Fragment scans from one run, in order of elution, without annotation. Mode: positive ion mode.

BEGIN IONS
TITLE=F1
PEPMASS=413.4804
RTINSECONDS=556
81.089 47
91.077 13
95.110 15
97.068 17
97.088 340
97.126 15
98.091 14
107.111 31
109.092 348
121.093 13
123.110 58
131.118 16
133.136 58
137.133 18
143.122 34
149.169 16
151.147 23
159.158 18
163.150 14
163.184 18
165.201 13
187.198 24
188.195 19
215.241 16
218.251 19
219.232 16
224.150 14
227.236 36
245.246 16
269.289 17
277.848 15
284.317 17
315.374 17
370.426 13
395.451 30
413.482 999
END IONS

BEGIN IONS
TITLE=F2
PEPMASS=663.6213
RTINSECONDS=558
147.154 75
233.092 34
251.110 231
252.115 32
307.186 46
327.161 567
328.165 111
363.262 41
383.237 543
384.240 88
439.315 921
440.318 248
441.321 30
495.390 909
496.393 213
497.391 45
551.466 300
552.472 102
553.470 24
607.544 769
608.546 303
609.554 43
663.621 999
END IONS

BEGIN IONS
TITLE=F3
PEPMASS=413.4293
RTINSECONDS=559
79.064 29
81.079 41
82.081 13
83.059 17
85.111 28
97.076 267
109.077 191
109.112 14
110.079 14
110.118 15
115.092 13
119.100 13
121.118 15
123.094 88
124.107 20
134.106 23
142.098 20
149.149 38
163.134 21
175.171 37
177.182 13
203.169 16
215.212 27
235.273 21
241.223 24
256.247 13
259.233 14
273.254 21
283.280 13
301.285 25
305.356 13
311.312 21
355.252 15
396.414 16
411.413 14
413.428 999
END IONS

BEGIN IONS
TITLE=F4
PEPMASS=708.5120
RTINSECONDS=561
81.073 39
109.102 34
121.099 33
147.114 55
184.071 33
227.199 61
233.037 32
251.046 150
252.049 110
255.230 100
283.264 53
311.269 59
313.874 33
320.988 43
327.079 337
328.088 54
383.141 285
384.149 82
385.152 32
439.142 37
439.203 580
440.206 75
495.266 999
496.275 257
497.270 53
551.324 205
552.326 58
607.391 218
608.384 67
663.375 54
663.456 981
664.456 328
665.468 101
672.984 32
704.486 38
708.510 94
END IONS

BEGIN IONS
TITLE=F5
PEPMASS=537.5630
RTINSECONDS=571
133.107 22
254.262 36
281.307 213
282.294 999
283.296 173
299.323 246
300.324 37
310.320 22
537.563 285
END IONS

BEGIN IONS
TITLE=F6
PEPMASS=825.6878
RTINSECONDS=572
283.280 45
284.282 22
285.284 8
821.733 7
822.736 8
825.689 999
END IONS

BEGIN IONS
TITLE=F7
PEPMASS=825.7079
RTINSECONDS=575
283.286 44
284.288 36
285.291 6
311.325 7
569.448 7
821.755 14
822.754 10
825.708 999
END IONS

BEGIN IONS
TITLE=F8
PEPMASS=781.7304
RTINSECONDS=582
255.262 5
283.307 24
525.462 7
777.786 5
779.608 5
779.638 5
779.737 5
781.731 999
END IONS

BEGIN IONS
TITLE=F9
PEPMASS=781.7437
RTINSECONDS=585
165.109 7
278.267 6
281.290 5
283.313 6
284.288 6
284.314 22
309.321 10
554.499 6
767.767 6
777.781 10
779.076 6
779.765 24
781.746 999
END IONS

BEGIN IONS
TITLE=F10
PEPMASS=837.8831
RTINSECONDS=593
311.369 30
312.372 16
553.549 7
833.934 12
834.928 7
837.884 999
END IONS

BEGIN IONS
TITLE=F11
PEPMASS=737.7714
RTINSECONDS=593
255.294 6
283.336 13
309.350 6
453.441 5
587.694 5
725.173 5
734.848 5
735.023 5
735.629 10
737.769 999
END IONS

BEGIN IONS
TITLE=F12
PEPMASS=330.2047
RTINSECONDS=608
124.085 664
125.073 45
137.042 57
149.088 128
164.910 68
165.112 398
166.091 77
198.883 66
204.888 49
207.095 60
207.126 999
218.866 51
230.139 215
233.249 68
263.890 40
308.894 60
324.922 51
END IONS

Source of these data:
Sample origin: Homo sapiens
Acquired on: maXis
Study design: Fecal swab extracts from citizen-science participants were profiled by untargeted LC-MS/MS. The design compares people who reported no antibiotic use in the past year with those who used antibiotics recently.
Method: RP C18 LC-MS/MS positive, maXis qTOF
Material: feces (swab extract)
Extract: 90% ethanol
Dataset: AMG 500 antibiotics 09222016
Keywords: Fecal, American Gut, antibiotic
